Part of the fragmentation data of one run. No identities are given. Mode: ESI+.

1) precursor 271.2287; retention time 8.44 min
mass=118.8742;height=751
mass=173.0973;height=959
mass=203.8561;height=689
mass=248.8326;height=999
mass=253.1579;height=886

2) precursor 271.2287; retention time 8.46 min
mass=119.0216;height=115
mass=123.0922;height=70
mass=185.0103;height=137
mass=186.9543;height=83
mass=193.0659;height=79
mass=194.0765;height=83
mass=197.0352;height=210
mass=212.2431;height=62
mass=213.1728;height=210
mass=217.0659;height=67
mass=229.1675;height=93
mass=230.0138;height=51
mass=235.1911;height=206
mass=237.1644;height=77
mass=239.2060;height=117
mass=243.2780;height=165
mass=253.1198;height=999
mass=254.2194;height=177

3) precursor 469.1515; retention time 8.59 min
mass=285.3393;height=96
mass=329.1794;height=113
mass=341.3627;height=89
mass=384.1369;height=101
mass=409.2147;height=483
mass=410.8533;height=124
mass=413.1765;height=165
mass=425.8445;height=97
mass=427.8499;height=113
mass=432.7128;height=235
mass=433.3820;height=84
mass=434.1776;height=86
mass=441.5346;height=171
mass=450.6552;height=421
mass=451.4242;height=999
mass=452.4980;height=299
mass=460.0623;height=115
mass=460.9606;height=96

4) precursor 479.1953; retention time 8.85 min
mass=272.9859;height=37
mass=367.0644;height=56
mass=370.6827;height=36
mass=395.1364;height=38
mass=417.6633;height=47
mass=418.9024;height=88
mass=422.2832;height=67
mass=423.0837;height=999
mass=424.0182;height=69
mass=435.0622;height=69
mass=436.0042;height=36
mass=441.0675;height=36
mass=442.4206;height=32
mass=443.1750;height=39
mass=447.2214;height=79
mass=461.3005;height=278
mass=462.2285;height=168
mass=468.0434;height=32

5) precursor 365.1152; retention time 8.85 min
mass=91.0759;height=16
mass=105.0335;height=44
mass=155.0470;height=119
mass=156.8626;height=16
mass=177.9083;height=23
mass=203.0521;height=32
mass=219.8382;height=16
mass=223.0759;height=62
mass=224.0738;height=22
mass=242.0618;height=16
mass=246.0653;height=175
mass=247.0728;height=79
mass=260.0804;height=75
mass=284.8526;height=17
mass=297.1288;height=21
mass=337.1221;height=45
mass=347.1070;height=25
mass=365.1122;height=999

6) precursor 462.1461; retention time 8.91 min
mass=147.1164;height=47
mass=275.0078;height=301
mass=351.0389;height=295
mass=407.1001;height=999

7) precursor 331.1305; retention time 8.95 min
mass=161.0795;height=80
mass=174.9298;height=403
mass=176.9206;height=43
mass=181.0771;height=54
mass=203.0223;height=53
mass=211.1429;height=95
mass=227.1173;height=81
mass=231.0510;height=405
mass=253.0341;height=460
mass=255.0173;height=234
mass=267.2620;height=42
mass=270.2833;height=91
mass=271.2284;height=318
mass=274.9769;height=999
mass=289.8826;height=96
mass=295.2388;height=200
mass=313.0730;height=445
mass=313.8769;height=139

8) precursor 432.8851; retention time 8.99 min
mass=208.8935;height=82
mass=210.8664;height=102
mass=279.1200;height=20
mass=318.8671;height=147
mass=320.8711;height=999
mass=322.8592;height=768
mass=377.0256;height=49
mass=387.1051;height=209
mass=415.2808;height=52

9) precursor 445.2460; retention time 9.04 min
mass=341.0728;height=80
mass=373.0070;height=26
mass=386.7526;height=37
mass=400.7561;height=40
mass=404.1170;height=23
mass=410.2891;height=25
mass=427.0927;height=138
mass=428.1439;height=53
mass=429.0963;height=999
mass=436.8177;height=54

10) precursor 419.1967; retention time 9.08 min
mass=127.1216;height=542
mass=148.9266;height=132
mass=221.2636;height=28
mass=265.2763;height=27
mass=274.3409;height=66
mass=275.1204;height=999
mass=293.2149;height=501
mass=297.1328;height=78
mass=299.2565;height=49
mass=300.1201;height=23
mass=358.8388;height=51
mass=360.0266;height=29
mass=383.1429;height=28
mass=401.2412;height=234
mass=402.1915;height=102
mass=410.7826;height=27

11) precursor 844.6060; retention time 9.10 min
mass=324.4014;height=28
mass=491.1053;height=27
mass=562.3644;height=39
mass=580.1925;height=30
mass=603.6375;height=78
mass=628.3531;height=25
mass=658.3669;height=39
mass=659.6441;height=999
mass=739.5768;height=23
mass=746.4803;height=83
mass=757.6221;height=141
mass=785.1876;height=42
mass=786.3877;height=31
mass=800.5872;height=66
mass=809.5121;height=25
mass=810.4750;height=66
mass=817.6412;height=36
mass=826.5662;height=329

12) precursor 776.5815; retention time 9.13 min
mass=295.0424;height=79
mass=296.1028;height=116
mass=506.3210;height=85
mass=534.1494;height=218
mass=561.6722;height=72
mass=564.4691;height=86
mass=591.5276;height=999
mass=657.3383;height=136
mass=664.1727;height=108
mass=712.9437;height=115
mass=714.6910;height=118
mass=716.3354;height=93
mass=741.6724;height=115
mass=744.4023;height=90
mass=758.5906;height=339
mass=759.4833;height=124
mass=760.8335;height=107
mass=769.0059;height=153

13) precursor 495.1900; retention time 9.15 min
mass=215.1887;height=56
mass=241.1810;height=54
mass=297.1652;height=76
mass=369.2357;height=78
mass=418.6838;height=76
mass=421.1511;height=92
mass=432.0640;height=60
mass=434.5129;height=165
mass=435.3493;height=285
mass=436.7139;height=97
mass=437.7747;height=47
mass=439.2141;height=999
mass=440.2394;height=80
mass=450.8629;height=108
mass=459.0383;height=125
mass=477.0827;height=451
mass=478.2837;height=432
mass=486.9469;height=188

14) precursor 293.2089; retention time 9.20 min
mass=149.0902;height=114
mass=157.0264;height=249
mass=165.1987;height=79
mass=167.0744;height=51
mass=191.2057;height=51
mass=207.1260;height=53
mass=209.1273;height=55
mass=215.1571;height=60
mass=231.7324;height=50
mass=233.0526;height=157
mass=234.0261;height=56
mass=247.1585;height=119
mass=249.1165;height=51
mass=250.0533;height=89
mass=251.8843;height=78
mass=257.0897;height=158
mass=275.1420;height=999
mass=276.2569;height=67

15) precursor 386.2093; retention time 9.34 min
mass=256.3097;height=27
mass=264.1078;height=21
mass=273.1496;height=36
mass=281.9640;height=20
mass=297.2488;height=49
mass=325.3021;height=56
mass=326.1448;height=42
mass=327.1622;height=63
mass=327.9658;height=36
mass=342.1057;height=42
mass=344.7049;height=22
mass=368.3314;height=258
mass=369.2180;height=999

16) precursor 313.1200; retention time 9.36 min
mass=83.0555;height=337
mass=91.1156;height=48
mass=129.0898;height=57
mass=148.9674;height=77
mass=175.0269;height=331
mass=183.1685;height=123
mass=193.1125;height=310
mass=201.0744;height=49
mass=205.0601;height=459
mass=227.0669;height=60
mass=239.1756;height=212
mass=253.2192;height=120
mass=257.0899;height=999
mass=267.2177;height=58
mass=269.0013;height=52
mass=271.2722;height=215
mass=295.2595;height=443
mass=296.2169;height=54

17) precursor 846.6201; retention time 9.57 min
mass=547.6383;height=53
mass=562.2798;height=323
mass=564.3263;height=650
mass=582.4165;height=59
mass=605.6691;height=134
mass=659.8669;height=116
mass=661.6843;height=999
mass=679.4911;height=76
mass=687.9263;height=56
mass=748.6385;height=74
mass=759.6134;height=119
mass=772.7800;height=53
mass=785.5140;height=59
mass=787.0798;height=76
mass=792.1792;height=52
mass=819.4390;height=50
mass=828.5875;height=236
mass=829.2649;height=163

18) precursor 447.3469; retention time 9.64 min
mass=141.1157;height=86
mass=289.0365;height=167
mass=297.1911;height=32
mass=307.1883;height=42
mass=335.0876;height=24
mass=353.1822;height=587
mass=354.2452;height=35
mass=391.1339;height=999
mass=392.1661;height=37
mass=429.2614;height=56
mass=430.2080;height=25
mass=431.1331;height=83

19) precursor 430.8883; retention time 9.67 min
mass=208.8860;height=102
mass=210.8864;height=40
mass=318.9123;height=486
mass=320.8697;height=999
mass=343.0632;height=41
mass=412.4753;height=39
mass=413.2655;height=32

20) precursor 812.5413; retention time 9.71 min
mass=207.9377;height=881
mass=224.1271;height=31
mass=443.3463;height=34
mass=528.3818;height=27
mass=590.5483;height=31
mass=591.7176;height=29
mass=605.5858;height=837
mass=627.5629;height=719
mass=636.2870;height=44
mass=645.6863;height=50
mass=656.4500;height=40
mass=695.1334;height=28
mass=714.6749;height=589
mass=725.5145;height=999
mass=753.7115;height=40
mass=782.3184;height=51
mass=783.4825;height=30
mass=794.6554;height=108

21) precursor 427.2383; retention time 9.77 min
mass=111.0410;height=39
mass=128.9394;height=118
mass=141.0702;height=25
mass=269.1509;height=999
mass=287.1305;height=233
mass=409.1040;height=85
mass=410.1291;height=38

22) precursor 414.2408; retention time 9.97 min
mass=129.1224;height=27
mass=256.2079;height=56
mass=270.2365;height=63
mass=274.0737;height=25
mass=278.8399;height=28
mass=294.1418;height=44
mass=301.1747;height=26
mass=314.2115;height=34
mass=325.3482;height=82
mass=326.3279;height=36
mass=353.1918;height=90
mass=354.2427;height=50
mass=369.1551;height=999
mass=372.8503;height=70
mass=384.4267;height=25
mass=396.0861;height=202
mass=397.0726;height=246
mass=405.7046;height=159

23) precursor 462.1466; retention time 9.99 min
mass=295.2685;height=30
mass=353.2517;height=86
mass=354.3194;height=144
mass=377.0644;height=29
mass=395.4182;height=22
mass=401.7917;height=139
mass=402.8465;height=34
mass=403.7797;height=30
mass=405.1173;height=158
mass=406.2272;height=156
mass=419.8757;height=34
mass=420.7670;height=57
mass=425.8157;height=44
mass=431.9704;height=32
mass=434.1262;height=51
mass=444.1536;height=288
mass=445.1591;height=999
mass=454.1059;height=37

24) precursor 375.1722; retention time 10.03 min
mass=263.0468;height=459
mass=319.1094;height=999
mass=375.1719;height=545

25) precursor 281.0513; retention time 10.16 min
mass=111.1182;height=70
mass=134.9641;height=61
mass=149.0462;height=73
mass=153.0857;height=57
mass=183.1403;height=48
mass=219.2486;height=80
mass=223.1175;height=300
mass=225.0126;height=59
mass=235.1003;height=216
mass=237.0052;height=50
mass=237.8844;height=148
mass=240.1011;height=74
mass=245.1621;height=377
mass=253.1470;height=97
mass=262.2745;height=90
mass=263.1035;height=999
mass=264.1786;height=93
mass=266.0976;height=162

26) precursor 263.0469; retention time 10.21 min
mass=105.0048;height=160
mass=143.1669;height=26
mass=147.1371;height=81
mass=149.0892;height=42
mass=163.1479;height=28
mass=175.1170;height=44
mass=177.2013;height=57
mass=180.9407;height=51
mass=185.0954;height=36
mass=193.1751;height=30
mass=203.0224;height=31
mass=207.2120;height=24
mass=209.2641;height=31
mass=217.1911;height=36
mass=221.1068;height=174
mass=235.0802;height=177
mass=245.1979;height=999
mass=246.0126;height=77

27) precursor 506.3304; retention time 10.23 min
mass=250.9520;height=42
mass=283.1287;height=59
mass=366.0934;height=25
mass=384.6574;height=25
mass=445.0527;height=27
mass=446.1867;height=54
mass=446.8428;height=57
mass=447.8941;height=28
mass=461.0688;height=29
mass=461.8694;height=23
mass=463.3594;height=36
mass=479.0268;height=35
mass=488.2433;height=196
mass=489.3098;height=999
mass=490.2510;height=144
mass=494.0934;height=32

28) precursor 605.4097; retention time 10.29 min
mass=135.1179;height=46
mass=247.2912;height=43
mass=265.3136;height=257
mass=267.3133;height=135
mass=321.3091;height=42
mass=488.3815;height=31
mass=509.4280;height=66
mass=530.3226;height=33
mass=531.5621;height=73
mass=544.7172;height=60
mass=545.5613;height=68
mass=546.4112;height=205
mass=547.3635;height=999
mass=549.2631;height=106
mass=562.2290;height=196
mass=563.9882;height=28
mass=587.1258;height=128
mass=588.1782;height=71

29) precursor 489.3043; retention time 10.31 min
mass=319.1088;height=50
mass=320.1126;height=130
mass=321.1149;height=144
mass=375.1707;height=96
mass=376.1750;height=604
mass=377.1777;height=999
mass=432.2380;height=48
mass=433.2404;height=206

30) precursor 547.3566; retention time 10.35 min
mass=164.9238;height=39
mass=340.9989;height=63
mass=371.1354;height=96
mass=406.2548;height=40
mass=431.1216;height=82
mass=435.2935;height=41
mass=449.3036;height=36
mass=471.4028;height=47
mass=485.3542;height=63
mass=487.2531;height=999
mass=488.2891;height=91
mass=491.1433;height=77
mass=503.0504;height=82
mass=504.1618;height=49
mass=515.3049;height=111
mass=529.1264;height=327
mass=529.9766;height=86
mass=538.3268;height=207

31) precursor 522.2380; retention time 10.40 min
mass=201.1249;height=225
mass=304.1179;height=104
mass=321.2768;height=82
mass=374.2002;height=88
mass=386.1904;height=92
mass=426.3649;height=129
mass=449.2625;height=364
mass=458.9190;height=117
mass=462.1067;height=394
mass=466.3070;height=217
mass=476.4218;height=128
mass=477.8076;height=212
mass=479.1273;height=91
mass=490.7814;height=85
mass=500.0220;height=121
mass=503.5291;height=255
mass=504.2747;height=691
mass=505.2648;height=999

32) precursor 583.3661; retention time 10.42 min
mass=481.2018;height=141
mass=482.3112;height=87
mass=497.4016;height=99
mass=523.0876;height=170
mass=524.0347;height=103
mass=525.3351;height=999
mass=526.0862;height=90
mass=527.2518;height=164
mass=538.7752;height=135
mass=543.2104;height=203
mass=547.0969;height=106
mass=548.3760;height=127
mass=549.3316;height=89
mass=565.2246;height=733
mass=566.3079;height=347
mass=571.8830;height=342
mass=575.2700;height=147
mass=583.3586;height=799

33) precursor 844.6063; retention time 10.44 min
mass=562.3061;height=50
mass=659.6987;height=999
mass=687.3136;height=68
mass=746.6635;height=148
mass=755.3394;height=53
mass=757.4623;height=212
mass=771.0800;height=78
mass=783.9366;height=62
mass=786.5453;height=62
mass=788.3185;height=75
mass=798.3517;height=65
mass=800.7100;height=68
mass=810.6030;height=82
mass=817.9912;height=54
mass=825.8464;height=192
mass=826.7938;height=201
mass=827.6460;height=50
mass=839.2072;height=49

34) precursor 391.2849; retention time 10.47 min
mass=148.9507;height=197
mass=167.0723;height=166
mass=193.1680;height=106
mass=197.0451;height=50
mass=251.0334;height=91
mass=261.1328;height=254
mass=269.1457;height=95
mass=295.1188;height=79
mass=307.3617;height=49
mass=333.1275;height=77
mass=335.0952;height=133
mass=345.1093;height=51
mass=347.1842;height=127
mass=349.2897;height=94
mass=359.3542;height=101
mass=373.0889;height=468
mass=374.0977;height=72
mass=391.2822;height=999

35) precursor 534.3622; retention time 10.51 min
mass=432.3069;height=88
mass=433.2095;height=186
mass=488.3900;height=160
mass=489.2954;height=999
mass=490.1081;height=21

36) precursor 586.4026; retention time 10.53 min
mass=487.3462;height=528
mass=523.8231;height=52
mass=525.3425;height=225
mass=526.2299;height=999
mass=527.2553;height=368
mass=530.3083;height=117
mass=531.0457;height=86
mass=542.1182;height=89
mass=544.3262;height=180
mass=545.2779;height=639
mass=546.0667;height=93
mass=550.3223;height=62
mass=551.3361;height=108
mass=563.2938;height=73
mass=567.7613;height=79
mass=568.4974;height=230
mass=569.4697;height=502
mass=577.9997;height=81

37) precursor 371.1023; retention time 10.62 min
mass=292.1011;height=166
mass=313.1952;height=602
mass=315.0412;height=292
mass=339.1444;height=102
mass=353.8748;height=118
mass=371.1066;height=999

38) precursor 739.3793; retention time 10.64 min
mass=531.2543;height=999
mass=532.2788;height=357
mass=545.3705;height=824
mass=563.3235;height=245
mass=641.4486;height=910
mass=664.6577;height=546
mass=676.3015;height=248
mass=679.3768;height=530
mass=680.1564;height=239
mass=683.3455;height=283
mass=691.6639;height=591
mass=694.8989;height=563
mass=696.1654;height=306
mass=698.7017;height=266
mass=703.4354;height=425
mass=720.6652;height=497
mass=721.3628;height=937
mass=722.3411;height=966

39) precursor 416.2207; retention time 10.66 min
mass=280.0806;height=89
mass=328.1439;height=87
mass=329.1380;height=116
mass=334.8499;height=163
mass=343.2344;height=83
mass=352.9580;height=126
mass=356.9789;height=263
mass=359.0471;height=118
mass=360.2066;height=127
mass=371.3889;height=287
mass=373.1551;height=95
mass=384.2361;height=118
mass=386.7625;height=107
mass=398.2165;height=393
mass=399.1118;height=999
mass=400.9676;height=235
mass=407.7099;height=173
mass=408.3813;height=97

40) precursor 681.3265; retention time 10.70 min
mass=195.0417;height=999
mass=357.2712;height=57
mass=435.4892;height=51
mass=551.0626;height=70
mass=561.3665;height=60
mass=565.6774;height=96
mass=580.0342;height=52
mass=601.8959;height=95
mass=607.1060;height=80
mass=615.0348;height=71
mass=619.3647;height=69
mass=621.2329;height=252
mass=633.2983;height=53
mass=637.1901;height=142
mass=640.2919;height=116
mass=660.3860;height=61
mass=663.3091;height=210
mass=664.0687;height=238

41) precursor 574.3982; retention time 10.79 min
mass=389.2578;height=59
mass=397.2824;height=48
mass=431.3199;height=85
mass=434.0947;height=55
mass=487.2403;height=999
mass=513.0632;height=62
mass=514.2072;height=79
mass=516.4280;height=114
mass=518.2918;height=129
mass=529.8825;height=138
mass=531.9257;height=56
mass=538.7062;height=50
mass=539.4271;height=72
mass=556.1461;height=296
mass=557.3019;height=338
mass=558.2037;height=72
mass=562.0191;height=52
mass=565.7393;height=94

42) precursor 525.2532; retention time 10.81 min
mass=191.1677;height=32
mass=337.0637;height=24
mass=387.2857;height=29
mass=464.8100;height=68
mass=469.0892;height=999
mass=469.9136;height=100
mass=479.5704;height=43
mass=483.1354;height=48
mass=507.3217;height=78

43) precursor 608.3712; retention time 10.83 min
mass=266.1664;height=148
mass=306.0240;height=101
mass=502.9439;height=235
mass=512.2329;height=160
mass=534.0709;height=106
mass=544.6699;height=133
mass=548.2598;height=999
mass=549.2704;height=412
mass=550.2404;height=151
mass=551.5497;height=543
mass=552.4894;height=420
mass=553.3865;height=578
mass=564.3236;height=140
mass=572.2916;height=134
mass=590.2762;height=156
mass=591.3954;height=709
mass=592.5183;height=110
mass=593.1749;height=214

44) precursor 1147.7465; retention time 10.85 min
mass=673.1220;height=493
mass=776.3961;height=372
mass=822.0901;height=423
mass=866.3783;height=511
mass=999.6743;height=421
mass=1054.1580;height=409
mass=1077.7604;height=411
mass=1085.4855;height=821
mass=1095.0748;height=468
mass=1106.4623;height=999
mass=1108.3684;height=447
mass=1111.6921;height=424
mass=1114.6090;height=565
mass=1119.2312;height=824
mass=1127.9139;height=378
mass=1128.6813;height=402
mass=1129.4080;height=508
mass=1142.7955;height=935

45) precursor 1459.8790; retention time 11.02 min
mass=443.1501;height=619
mass=878.6805;height=434
mass=975.5490;height=324
mass=1190.2074;height=408
mass=1280.6047;height=327
mass=1320.9597;height=999
mass=1375.5288;height=446
mass=1379.5726;height=429
mass=1400.5616;height=880
mass=1401.9438;height=385
mass=1409.8220;height=469
mass=1413.1013;height=789
mass=1416.8324;height=409
mass=1422.5659;height=360
mass=1427.7009;height=495
mass=1439.1213;height=432
mass=1441.1483;height=323
mass=1457.6698;height=422

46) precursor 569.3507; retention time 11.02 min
mass=101.9838;height=42
mass=114.8655;height=37
mass=164.8764;height=70
mass=174.1236;height=45
mass=295.9261;height=43
mass=405.3138;height=149
mass=475.1696;height=144
mass=510.2817;height=136
mass=511.2845;height=999
mass=531.2338;height=81
mass=551.1943;height=57
mass=554.1631;height=96
mass=555.1795;height=52

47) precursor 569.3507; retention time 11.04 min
mass=309.3338;height=55
mass=341.2101;height=64
mass=437.3817;height=93
mass=509.2708;height=65
mass=510.2193;height=198
mass=511.2861;height=999
mass=512.3604;height=74
mass=513.3452;height=391
mass=523.6518;height=64
mass=527.3865;height=52
mass=533.2438;height=86
mass=534.2009;height=60
mass=547.3932;height=56
mass=550.4716;height=78
mass=551.3638;height=473
mass=552.3249;height=299
mass=554.2677;height=95
mass=560.4916;height=161

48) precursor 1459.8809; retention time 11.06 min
mass=958.2788;height=359
mass=975.3633;height=480
mass=1120.6593;height=373
mass=1192.3212;height=537
mass=1196.9561;height=404
mass=1234.4502;height=392
mass=1315.6686;height=463
mass=1371.0015;height=303
mass=1371.7173;height=520
mass=1372.6837;height=344
mass=1374.9917;height=293
mass=1377.6652;height=289
mass=1397.8435;height=337
mass=1400.3147;height=361
mass=1417.5417;height=417
mass=1419.4490;height=271
mass=1427.8105;height=999
mass=1442.2841;height=661

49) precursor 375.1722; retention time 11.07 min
mass=263.0466;height=461
mass=319.1091;height=999
mass=375.1718;height=556

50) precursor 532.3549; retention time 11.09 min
mass=320.1119;height=28
mass=375.1717;height=527
mass=376.1754;height=999
mass=431.2334;height=261
mass=432.2373;height=964
mass=487.2956;height=40
mass=488.3002;height=387

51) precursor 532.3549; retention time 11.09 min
mass=431.2180;height=54
mass=432.2361;height=199
mass=487.3507;height=130
mass=488.2926;height=999
mass=532.3543;height=41

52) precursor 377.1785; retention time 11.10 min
mass=263.0464;height=71
mass=264.0500;height=245
mass=265.0523;height=323
mass=319.1085;height=36
mass=320.1124;height=337
mass=321.1152;height=999
mass=377.1778;height=768

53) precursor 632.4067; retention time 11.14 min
mass=145.9627;height=79
mass=238.8751;height=125
mass=406.2856;height=67
mass=427.0729;height=87
mass=508.4846;height=96
mass=543.2195;height=61
mass=547.3062;height=117
mass=548.2459;height=63
mass=558.2468;height=110
mass=560.3507;height=101
mass=572.2153;height=999
mass=573.3660;height=71
mass=586.2473;height=144
mass=587.1260;height=53
mass=599.0586;height=59
mass=614.3083;height=964
mass=615.4868;height=136
mass=623.4477;height=74

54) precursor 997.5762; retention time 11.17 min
mass=107.9542;height=71
mass=146.0292;height=53
mass=262.7282;height=72
mass=263.0238;height=72
mass=361.3013;height=73
mass=432.9960;height=70
mass=488.1752;height=60
mass=509.2783;height=674
mass=510.2812;height=999
mass=511.2851;height=638
mass=531.2541;height=220
mass=630.6519;height=63
mass=646.4587;height=64
mass=818.2977;height=58
mass=826.7031;height=59

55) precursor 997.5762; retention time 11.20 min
mass=509.2802;height=544
mass=510.2754;height=999
mass=511.2674;height=510
mass=531.3489;height=33
mass=855.4523;height=26
mass=894.4261;height=21
mass=937.3627;height=24
mass=949.3004;height=21
mass=961.1547;height=32
mass=979.5167;height=44

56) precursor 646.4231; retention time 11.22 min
mass=159.9440;height=230
mass=460.4274;height=162
mass=499.3547;height=212
mass=531.2734;height=267
mass=547.2806;height=145
mass=548.1405;height=527
mass=548.7645;height=171
mass=561.2509;height=209
mass=586.3300;height=999
mass=588.1572;height=152
mass=590.4628;height=190
mass=601.1339;height=222
mass=603.4790;height=391
mass=624.6850;height=177
mass=626.9060;height=144
mass=628.2135;height=462
mass=629.2479;height=352
mass=630.6677;height=142

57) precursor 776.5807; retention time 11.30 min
mass=324.2977;height=61
mass=585.5765;height=74
mass=588.6364;height=58
mass=591.6238;height=999
mass=594.5475;height=100
mass=630.2294;height=59
mass=641.3702;height=101
mass=691.4784;height=65
mass=692.3691;height=75
mass=694.9232;height=55
mass=716.7612;height=90
mass=718.5636;height=63
mass=733.2069;height=67
mass=749.4751;height=66
mass=751.3165;height=65
mass=758.3309;height=131
mass=759.4812;height=209
mass=768.1100;height=119

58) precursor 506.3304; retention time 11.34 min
mass=100.0988;height=27
mass=128.8810;height=24
mass=145.8100;height=25
mass=224.2786;height=34
mass=237.7661;height=27
mass=260.1721;height=30
mass=263.0339;height=36
mass=301.1328;height=31
mass=375.1732;height=44
mass=376.1746;height=480
mass=377.1772;height=599
mass=419.0343;height=29
mass=431.2250;height=100
mass=431.7857;height=29
mass=432.2357;height=275
mass=433.2404;height=999
mass=489.3023;height=578

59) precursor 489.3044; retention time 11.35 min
mass=263.0457;height=47
mass=264.0497;height=112
mass=265.0527;height=53
mass=319.1080;height=169
mass=320.1123;height=524
mass=321.1153;height=495
mass=375.1718;height=88
mass=376.1754;height=593
mass=377.1777;height=999
mass=431.2274;height=24
mass=433.2400;height=30

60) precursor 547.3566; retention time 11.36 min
mass=96.0019;height=191
mass=165.2025;height=158
mass=189.1638;height=167
mass=224.2521;height=209
mass=263.0433;height=277
mass=276.1990;height=185
mass=310.7049;height=164
mass=322.8209;height=164
mass=375.1731;height=999
mass=376.1746;height=221
mass=397.9800;height=176
mass=431.2349;height=521
mass=461.8840;height=198
mass=513.3584;height=200
mass=513.9482;height=176
mass=529.1951;height=351

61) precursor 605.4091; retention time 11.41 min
mass=247.3113;height=89
mass=265.1764;height=468
mass=267.2040;height=190
mass=321.2629;height=78
mass=323.2235;height=53
mass=509.1954;height=67
mass=529.3362;height=79
mass=530.3304;height=53
mass=531.5057;height=102
mass=545.1411;height=309
mass=546.3100;height=300
mass=547.3959;height=999
mass=548.5435;height=97
mass=549.2559;height=113
mass=562.2967;height=449
mass=563.3376;height=74
mass=587.0836;height=132
mass=588.4072;height=91

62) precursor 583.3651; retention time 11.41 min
mass=97.0760;height=368
mass=106.9605;height=64
mass=110.0529;height=59
mass=367.1693;height=64
mass=375.1587;height=92
mass=431.2189;height=69
mass=525.2474;height=505
mass=543.2542;height=999
mass=561.2749;height=202

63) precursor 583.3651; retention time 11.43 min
mass=351.1064;height=45
mass=401.1680;height=61
mass=423.1611;height=50
mass=475.0283;height=43
mass=481.1434;height=80
mass=483.3198;height=54
mass=487.3064;height=86
mass=510.3811;height=46
mass=523.2830;height=97
mass=525.1922;height=999
mass=527.0628;height=134
mass=543.3026;height=45
mass=547.3364;height=138
mass=549.3029;height=53
mass=564.7081;height=62
mass=565.3727;height=370
mass=567.1398;height=47
mass=574.4725;height=76

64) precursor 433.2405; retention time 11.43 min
mass=98.9842;height=999
mass=208.9528;height=214
mass=210.9498;height=289
mass=212.9466;height=35
mass=320.9187;height=44
mass=322.9162;height=31
mass=377.1780;height=25

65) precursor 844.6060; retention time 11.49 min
mass=359.1292;height=40
mass=562.5587;height=58
mass=564.2657;height=38
mass=603.5903;height=43
mass=659.6096;height=999
mass=746.6968;height=107
mass=757.5706;height=44
mass=785.2643;height=87
mass=800.4105;height=45
mass=807.0187;height=38
mass=808.5902;height=52
mass=810.4248;height=66
mass=824.2664;height=34
mass=825.8761;height=101
mass=826.5164;height=181
mass=827.2150;height=58
mass=828.4758;height=89
mass=838.9661;height=65

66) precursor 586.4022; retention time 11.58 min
mass=368.8740;height=30
mass=431.3188;height=71
mass=487.3456;height=485
mass=525.2347;height=277
mass=526.3265;height=999
mass=527.1935;height=119
mass=528.3353;height=83
mass=530.5303;height=76
mass=531.2062;height=68
mass=542.0743;height=39
mass=544.1807;height=117
mass=545.2449;height=760
mass=547.3420;height=60
mass=551.3068;height=51
mass=567.2911;height=46
mass=568.4809;height=281
mass=569.3777;height=737
mass=577.7518;height=52

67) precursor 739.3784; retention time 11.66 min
mass=385.3435;height=178
mass=405.3720;height=276
mass=531.3406;height=512
mass=545.2871;height=341
mass=641.4193;height=723
mass=663.1924;height=209
mass=667.4369;height=221
mass=679.2230;height=999
mass=681.3739;height=274
mass=684.1852;height=225
mass=695.1982;height=748
mass=704.1417;height=181
mass=716.8608;height=500
mass=719.1377;height=178
mass=720.5182;height=387
mass=721.4072;height=876
mass=722.3888;height=563
mass=729.9484;height=173

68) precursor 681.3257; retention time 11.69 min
mass=194.9785;height=999
mass=397.2128;height=66
mass=472.7035;height=64
mass=491.4337;height=57
mass=505.4253;height=56
mass=547.2522;height=175
mass=548.2159;height=61
mass=583.3558;height=59
mass=595.9526;height=99
mass=618.5449;height=144
mass=623.3397;height=164
mass=637.3740;height=95
mass=640.2212;height=56
mass=650.9755;height=67
mass=652.1124;height=69
mass=662.8477;height=125
mass=663.5102;height=179
mass=664.6253;height=220

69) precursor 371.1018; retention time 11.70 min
mass=133.1548;height=335
mass=149.0568;height=443
mass=290.2267;height=343
mass=315.0376;height=240
mass=352.9456;height=422
mass=355.2187;height=999

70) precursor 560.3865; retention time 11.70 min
mass=111.8921;height=47
mass=169.9995;height=38
mass=217.0483;height=46
mass=263.0391;height=53
mass=268.2929;height=46
mass=319.1082;height=136
mass=355.2934;height=39
mass=375.1710;height=999
mass=431.2373;height=142
mass=527.1812;height=137
mass=534.4510;height=36
mass=543.2154;height=85
mass=545.2004;height=67

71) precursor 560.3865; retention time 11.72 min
mass=123.0127;height=31
mass=349.9667;height=27
mass=431.1982;height=106
mass=445.5132;height=22
mass=473.1851;height=27
mass=486.1854;height=24
mass=487.2973;height=999
mass=488.0971;height=25
mass=497.3398;height=41
mass=499.9983;height=83
mass=501.1282;height=44
mass=517.9971;height=29
mass=518.7896;height=31
mass=525.3523;height=43
mass=527.3008;height=68
mass=542.3498;height=182
mass=543.2052;height=970
mass=543.8223;height=62

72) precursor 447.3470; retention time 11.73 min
mass=105.0332;height=36
mass=140.9123;height=26
mass=149.0232;height=208
mass=149.0415;height=39
mass=174.8396;height=26
mass=187.0827;height=30
mass=217.0983;height=702
mass=218.1001;height=39
mass=241.0021;height=999
mass=263.0235;height=31
mass=297.1251;height=231
mass=315.1349;height=66
mass=330.0584;height=30
mass=343.0135;height=61
mass=361.0251;height=93
mass=375.1668;height=48
mass=383.0437;height=34
mass=391.1073;height=132

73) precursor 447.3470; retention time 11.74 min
mass=205.0970;height=46
mass=217.2148;height=68
mass=224.1048;height=79
mass=266.2086;height=61
mass=297.1112;height=144
mass=328.2873;height=216
mass=331.3446;height=115
mass=340.0509;height=52
mass=341.0466;height=48
mass=359.2040;height=88
mass=365.1042;height=66
mass=391.0351;height=125
mass=401.3250;height=85
mass=404.2189;height=65
mass=409.1269;height=53
mass=429.3801;height=185
mass=431.1522;height=999
mass=438.2811;height=65

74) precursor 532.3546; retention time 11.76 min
mass=319.1087;height=41
mass=375.1716;height=999
mass=431.2339;height=857
mass=487.2964;height=301
mass=532.3533;height=62

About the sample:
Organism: Homo sapiens
Mass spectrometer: LTQ Orbitrap Velos
Study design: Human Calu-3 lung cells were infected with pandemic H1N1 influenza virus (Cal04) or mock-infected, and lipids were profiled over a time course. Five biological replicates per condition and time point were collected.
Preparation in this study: MPLEx chloroform/methanol extraction of cell monolayers; lipid (organic) phase analysed by LC-MS/MS on an LTQ Orbitrap Velos, positive mode, C18 (HSST3) column.
Treatment: mock infection
Extract: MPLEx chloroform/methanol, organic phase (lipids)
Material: cultured lung cells, lipid extract
Strain: Calu-3
Method: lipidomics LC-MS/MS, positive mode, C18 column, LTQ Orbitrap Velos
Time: 0 h
Study: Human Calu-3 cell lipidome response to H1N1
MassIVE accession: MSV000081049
